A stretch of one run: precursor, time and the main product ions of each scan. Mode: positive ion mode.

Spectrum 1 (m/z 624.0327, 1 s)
622.0284;100
540.0047;11
477.9881;4
558.0140;3
393.9702;3
624.0308;3
413.9772;3
455.9866;2
475.9926;2
415.9711;2
541.0079;2

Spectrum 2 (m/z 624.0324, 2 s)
622.0294;100
540.0049;12
477.9892;4
558.0159;4
393.9721;2
624.0311;2
475.9939;2
413.9760;2

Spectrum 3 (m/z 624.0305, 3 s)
622.0294;100
540.0056;11
477.9878;4
558.0150;4
475.9929;3
393.9705;3
624.0328;2

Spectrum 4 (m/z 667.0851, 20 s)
622.0255;100
623.0256;19
540.0048;13
624.0265;7
558.0182;5
477.9827;4
478.9902;3
331.9559;3
393.9714;3
354.9416;2
495.9981;2

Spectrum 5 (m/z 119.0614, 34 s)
119.0611;100
92.0486;10
93.0504;2
102.0325;1

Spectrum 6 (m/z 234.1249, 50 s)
161.0942;100
174.1005;50
160.0880;35
162.1028;35
146.0699;20
119.0612;16
158.0665;15
173.0995;13
203.1467;13
98.9736;13
174.1254;13
216.1200;13
129.0120;12
217.1163;12
219.0986;12
121.0833;12
177.0952;12
203.0361;12
90.9447;11
163.0986;11
188.0538;11
216.0599;11
50.9064;11
172.0273;10
188.1519;10
196.2009;10
132.0694;9
175.1131;9

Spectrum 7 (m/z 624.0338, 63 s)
622.0282;100
540.0045;13
477.9879;5
558.0165;4
393.9702;3
475.9930;3
415.9720;2
413.9749;2
624.0295;2
455.9877;2

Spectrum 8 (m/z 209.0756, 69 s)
131.0605;100
104.0491;16
132.0655;14
209.0724;6
161.1034;5
163.1314;5
147.0741;4
133.1003;4
193.1431;4
180.1031;3
45.9262;3
131.1050;3
105.0536;3
160.0853;3
91.0378;3
133.0590;3
133.1210;3
174.1277;3
130.8843;2

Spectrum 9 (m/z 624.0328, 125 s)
622.0289;100
540.0049;13
477.9889;5
558.0142;5
475.9933;4
393.9709;3
455.9881;3
413.9756;2
331.9550;2
415.9721;2

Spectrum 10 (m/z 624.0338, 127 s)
622.0285;100
540.0053;12
477.9894;5
558.0128;4
475.9906;3
393.9727;2
413.9774;2
541.0057;2
455.9861;2

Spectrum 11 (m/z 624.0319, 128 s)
622.0285;100
540.0040;13
477.9883;5
558.0128;4
475.9915;3
393.9707;3
624.0331;3
413.9752;2
541.0043;2

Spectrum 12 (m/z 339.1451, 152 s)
339.1464;100
218.0935;67
249.1140;63
266.1180;57
238.1203;56
223.1001;38
267.1173;32
251.1289;25
311.1526;25
205.1006;22
321.1421;18
107.0610;16
219.1029;15
250.1160;14
223.1308;13
322.1361;13
239.1255;13
312.1617;12
266.1642;11
248.1018;10
199.1056;10
241.1092;10
164.9247;10
160.0955;10
82.9749;9
237.1124;9
280.1326;9
168.0652;9

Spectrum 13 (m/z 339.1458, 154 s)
249.1140;100
339.1486;82
266.1158;72
238.1236;59
321.1339;46
223.0972;40
311.1476;37
250.1186;36
203.0828;33
206.1049;31
293.1389;24
307.1151;24
218.0930;24
267.1216;23
324.1139;23
224.0976;22
294.1416;22
251.0973;21
146.0656;20
304.1275;20
208.0824;19
251.1316;19
205.1019;18
325.1461;17
280.1321;16
237.1165;16
266.1610;15
106.0723;15

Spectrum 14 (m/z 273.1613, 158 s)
255.1473;100
273.1602;74
145.0752;47
256.1524;41
131.0582;40
132.0713;36
257.1313;34
197.1099;29
214.1440;24
199.8921;23
140.1074;23
197.0291;22
161.0714;21
217.1487;21
201.1057;21
133.0757;20
170.0924;20
179.1973;20
198.1251;20
200.0805;20
158.0842;19
171.0924;19
147.0860;18
235.1349;18
111.0883;18
157.0682;18
61.9121;17
173.1037;17

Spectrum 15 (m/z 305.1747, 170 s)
305.1792;100
229.1344;47
133.0738;44
132.0695;23
145.0778;23
131.0612;22
211.1244;20
159.0893;20
187.1198;19
196.0975;19
303.1694;19
171.0914;18
245.1340;18
287.1396;17
92.0502;17
215.1241;16
159.0594;16
173.1107;15
285.1656;14
169.1161;14
195.0915;14
263.1117;13
287.1840;13
212.1250;13
130.0657;12
286.1700;12
160.1211;12
216.1156;12

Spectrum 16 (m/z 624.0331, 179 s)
622.0288;100
540.0053;11
477.9890;4
558.0173;4
393.9705;3
475.9948;2
455.9858;2
624.0338;2
541.0084;2
413.9767;2

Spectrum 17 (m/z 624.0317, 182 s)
622.0296;100
540.0059;11
477.9897;5
558.0153;5
475.9927;4
393.9702;3
415.9722;2
413.9774;2
455.9862;2

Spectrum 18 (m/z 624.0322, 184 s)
622.0289;100
540.0043;10
477.9893;4
558.0159;3
393.9698;3
475.9947;2
624.0328;2
455.9876;2

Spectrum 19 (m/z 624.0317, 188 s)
622.0287;100
540.0048;12
477.9909;5
558.0167;4
624.0280;4
393.9698;3
455.9891;3
475.9920;3
541.0046;2

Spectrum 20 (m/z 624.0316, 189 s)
622.0280;100
540.0049;13
477.9889;7
475.9933;5
558.0143;4
393.9707;3
455.9856;3
331.9519;3
413.9792;2

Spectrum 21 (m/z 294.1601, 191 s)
235.0881;100
207.0882;21
236.0890;21
274.1677;9
122.0877;8
249.1195;8
131.0598;8
261.1532;8
161.0947;8
164.1926;8
278.2201;7
189.0995;7
196.0952;7
119.0591;7
215.1345;7
258.1732;7
132.0679;7
208.1370;7
157.0707;6
191.1397;6
237.1184;6
154.1338;6
49.0311;6
206.0870;6
208.0997;5
277.1928;5
187.1143;5
213.2632;5

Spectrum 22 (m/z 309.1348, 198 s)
236.1072;100
309.1357;61
235.0975;45
221.0837;32
237.1125;19
247.0992;18
212.1063;15
238.1114;15
294.1021;14
215.1143;12
248.1026;11
106.0867;10
135.0928;10
160.1160;10
134.0983;10
211.0994;9
233.0997;9
147.0866;9
209.9513;9
119.1523;9
145.0776;9
225.9480;9
236.1792;9
289.1516;9
295.1076;9
135.1642;8
210.1086;8
291.1261;8

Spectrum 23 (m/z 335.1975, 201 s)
243.1500;100
335.1966;38
215.1573;33
132.0695;24
244.1525;21
133.0772;12
317.1764;12
131.0644;10
261.1595;8
305.1401;8
245.1611;8
263.0977;7
237.0803;7
202.1251;7
216.1609;6
322.9092;6
281.1767;6
150.0605;6
145.0816;5
187.8305;5
259.7798;5
265.1047;5
173.1064;5
146.0763;5
314.1920;5
51.9720;4
164.1061;4
317.1308;4

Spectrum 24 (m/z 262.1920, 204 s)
243.1505;100
132.0688;40
215.1549;35
133.0758;22
244.1534;20
145.0757;14
216.1582;9
131.0599;6
159.0927;4
245.1554;4
172.0999;3
201.1405;3
146.0813;3
217.1633;2
158.0846;2
187.1258;2

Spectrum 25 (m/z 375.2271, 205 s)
357.2150;100
339.2116;81
229.1312;47
201.1069;44
149.0984;41
375.2260;35
125.0898;33
358.2204;33
355.1976;28
211.1268;26
173.1080;24
355.2692;22
340.2102;21
321.1962;20
222.9954;19
299.1801;19
139.0737;18
233.1056;18
359.2291;18
312.9463;17
253.8938;17
141.0897;17
189.0998;17
206.1451;17
277.1498;17
283.1808;17
98.9737;16
127.0613;16

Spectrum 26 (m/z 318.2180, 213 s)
133.0761;100
291.1616;43
303.1626;17
168.1371;15
186.1488;13
134.0784;9
274.1298;9
248.1031;8
187.1362;8
175.1189;7
308.3272;7
110.0765;7
97.1267;7
299.1816;7
117.1294;7
155.1131;7
47.9289;6
273.2015;6
106.0697;6
238.1512;6
105.0671;6
302.1543;6
256.1548;6
145.0692;6
247.1836;6
255.1819;6
58.9518;6
232.1564;6

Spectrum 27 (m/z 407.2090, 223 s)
267.1253;100
407.2060;48
389.1930;48
239.1313;36
249.1122;35
95.0860;29
133.0766;25
371.1841;22
268.1267;18
353.1700;18
237.1152;17
266.1234;17
211.1030;17
332.2413;15
212.0921;14
167.0641;14
184.0022;14
295.1130;14
246.1531;14
323.2167;14
405.2241;14
165.0830;13
292.9750;13
379.2163;13
325.2361;13
69.9168;13
265.1100;13
377.1823;13

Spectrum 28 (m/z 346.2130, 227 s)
133.0770;100
283.1829;34
186.1536;32
168.1405;30
301.1947;29
161.0708;26
346.2121;16
158.0804;9
255.1799;8
169.1420;8
224.1282;8
262.9978;8
187.0915;8
326.1940;8
132.0675;8
188.1657;8
204.1429;7
233.1086;7
170.1340;7
213.1441;7
140.1545;7
311.1758;7
320.1812;7
134.0791;7
197.1045;7
214.1323;7
241.1679;7
251.0974;7

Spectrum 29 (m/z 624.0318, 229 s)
622.0287;100
540.0054;11
558.0127;4
477.9905;4
455.9883;3
475.9926;3
393.9693;3
541.0052;2
415.9716;2
624.0329;2
351.9589;2
289.9448;2

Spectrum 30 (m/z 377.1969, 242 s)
377.1944;100
236.1056;76
235.0989;46
237.1106;45
209.0965;43
251.1316;13
249.1176;11
131.9698;11
119.1026;11
277.1400;11
317.2137;11
147.1082;10
250.1259;10
214.1412;10
163.0252;9
291.2145;9
298.0202;9
362.1724;9
363.2103;9
246.8429;9
290.1703;9
324.1718;9
215.1259;9
283.1775;9
210.1012;9
291.2586;9
76.1005;9
317.1110;9

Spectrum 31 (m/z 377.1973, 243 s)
236.1102;100
377.2001;68
235.0942;26
209.0975;23
249.1147;18
298.9683;15
232.0745;15
237.1596;14
232.1847;14
123.0824;13
148.0939;13
216.1069;13
250.1184;13
133.0802;13
162.0618;13
272.2196;12
133.1121;12
262.1822;12
274.8934;12
294.9894;12
164.0933;11
227.1031;11
333.1877;11
174.1492;11
237.1146;11
255.2390;11
362.1839;11
182.0838;11

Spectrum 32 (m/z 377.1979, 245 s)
236.1062;100
377.1947;75
235.0969;34
209.0961;26
237.1114;26
99.1044;14
362.1816;13
359.1894;13
249.1124;13
183.2342;12
149.0635;11
335.2601;11
242.1697;11
251.0881;10
366.1953;10
171.1030;9
172.0928;9
181.0416;9
264.1363;9
234.0905;9
238.1513;9
361.2232;9
208.1372;8
238.1113;8
251.1165;8
339.2624;8
360.2756;8
190.9283;8

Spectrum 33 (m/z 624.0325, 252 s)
622.0283;100
540.0058;12
477.9883;4
558.0188;3
624.0294;3
475.9925;3
393.9739;2

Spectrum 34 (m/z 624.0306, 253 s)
622.0283;100
540.0052;12
477.9910;3
393.9712;3
475.9941;3
558.0156;3
624.0310;2
413.9750;2

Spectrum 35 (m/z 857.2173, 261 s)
219.1762;100
622.0271;24
220.1785;13
623.0366;5

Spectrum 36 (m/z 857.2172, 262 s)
219.1758;100
622.0273;19
220.1788;14
623.0315;4

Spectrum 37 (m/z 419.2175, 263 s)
327.1729;100
419.2204;50
299.1769;47
219.1743;32
359.1972;31
267.1556;24
387.1880;22
295.1411;21
328.1679;20
132.0711;19
300.1740;19
220.1735;16
240.1625;16
253.1486;16
185.0658;15
277.1299;15
281.1367;14
172.9835;13
360.1950;13
269.0956;12
327.2438;12
149.0344;12
265.0594;12
183.8269;12
405.2521;11
327.2798;11
104.9937;11
226.9055;11

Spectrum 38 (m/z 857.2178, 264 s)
219.1756;100
622.0278;28
220.1801;14
623.0330;3
321.0718;2
221.1465;2
518.9396;2
624.0495;2

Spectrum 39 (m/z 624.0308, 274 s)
622.0297;100
540.0062;12
477.9891;5
558.0144;3
393.9711;3
475.9922;3
455.9834;3
413.9752;2

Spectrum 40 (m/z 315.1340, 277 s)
299.2144;100
271.2179;42
199.0854;24
145.0792;21
297.2038;19
132.0668;18
158.0893;14
295.1744;14
257.2158;13
159.0960;12
185.0989;12
188.1468;12
255.1167;12
211.0852;12
219.0939;12
228.1292;12
147.0528;11
237.1550;11
184.0965;11
227.1195;11
186.1226;11
277.1301;11
206.1481;11
146.0946;10
212.1265;10
157.1107;10
179.1469;10
187.1229;10

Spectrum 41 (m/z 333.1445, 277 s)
227.1188;100
237.1025;72
255.1123;51
199.0847;32
185.0745;24
283.1094;24
105.0317;12
161.0718;11
213.1026;11
211.0811;10
255.1527;10
199.1263;10
238.0996;10
197.0748;8
131.0581;8
212.0918;7
202.0997;7
147.1251;7
184.1019;7
283.1842;7
98.9836;6
175.0847;6
241.0939;6
284.1167;6
192.0840;6
143.0842;6
209.1109;6
156.0805;6

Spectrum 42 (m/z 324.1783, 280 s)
263.1561;100
291.1494;65
264.1558;37
133.0760;24
292.1512;22
131.0878;19
132.0692;19
324.1743;16
131.0607;14
173.0625;12
91.0551;10
172.0953;10
171.0868;9
173.1074;9
247.0999;8
185.1008;8
95.9718;7
292.0701;7
118.0718;6
269.1247;6
180.9853;6
125.9765;6
261.2079;6
265.1663;6
145.0999;6
292.1856;6
80.0254;5
146.1017;5

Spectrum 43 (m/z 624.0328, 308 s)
622.0292;100
540.0051;11
477.9886;4
558.0161;3
475.9942;3
541.0004;3
624.0317;3
393.9697;2
455.9846;2

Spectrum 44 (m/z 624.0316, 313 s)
622.0282;100
540.0047;11
477.9868;4
558.0151;4
624.0342;3
541.0080;3
475.9927;3
415.9721;2
455.9895;2

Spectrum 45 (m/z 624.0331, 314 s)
622.0293;100
540.0061;11
477.9863;7
558.0142;6
475.9926;4
624.0316;3
393.9710;3
455.9888;2

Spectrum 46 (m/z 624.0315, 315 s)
622.0299;100
540.0070;16
477.9891;5
558.0139;4
393.9706;4
475.9918;3
455.9868;3
413.9796;2
415.9734;2
331.9545;2
541.0151;2

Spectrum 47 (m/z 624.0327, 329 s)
622.0291;100
540.0052;13
477.9910;8
558.0156;5
475.9935;5
393.9701;3
455.9856;3
624.0373;3
413.9770;3

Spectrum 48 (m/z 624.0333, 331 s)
622.0280;100
540.0054;17
477.9898;5
558.0144;5
475.9922;4
455.9889;3
624.0314;3
393.9728;2
413.9768;2
415.9744;2
351.9593;2
541.0051;2

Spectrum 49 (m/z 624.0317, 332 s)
622.0282;100
540.0056;18
477.9912;9
558.0157;6
475.9911;4
393.9718;4
455.9869;4
415.9726;3
541.0066;3
413.9753;3
331.9543;3
624.0349;2

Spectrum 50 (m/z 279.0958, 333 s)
201.0461;100
279.0946;89
259.0962;21
201.2359;18
173.0469;17
218.8934;16
101.9456;15
142.0113;15
219.0575;15
166.0174;14
202.0637;14
174.0569;13
168.0889;13
128.9741;12
56.0447;12
133.0184;12
192.9120;12
187.1202;11
157.0936;11
234.2278;11
186.1045;10
260.1009;10
246.0443;9
171.0356;9
118.9835;9
207.1432;9
171.0694;8
183.0380;8

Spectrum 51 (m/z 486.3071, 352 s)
486.3126;100
240.1520;28
104.9919;20
184.8882;20
242.1126;19
186.9993;16
203.9786;13
215.1234;12
226.9688;12
355.2250;12
158.9659;12
255.1602;12
147.0555;11
297.1666;11
278.9642;11
296.8068;11
249.1136;11
128.9628;10
179.0993;10
316.2694;10
429.0417;10
262.9838;10
263.0887;10
130.1602;10
219.2524;10
336.6565;10
57.0451;9
354.2438;9

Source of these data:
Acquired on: impact
Preparation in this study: Sea surface water extracted on C18 or carbon solid phase; aerosol collected as sea spray; injections of 5-20 uL; reversed-phase LC on Bruker maXis Impact QTOF.
Material: sea surface water
Method: injection 20 uL
Extract: carbon solid-phase filter
Study: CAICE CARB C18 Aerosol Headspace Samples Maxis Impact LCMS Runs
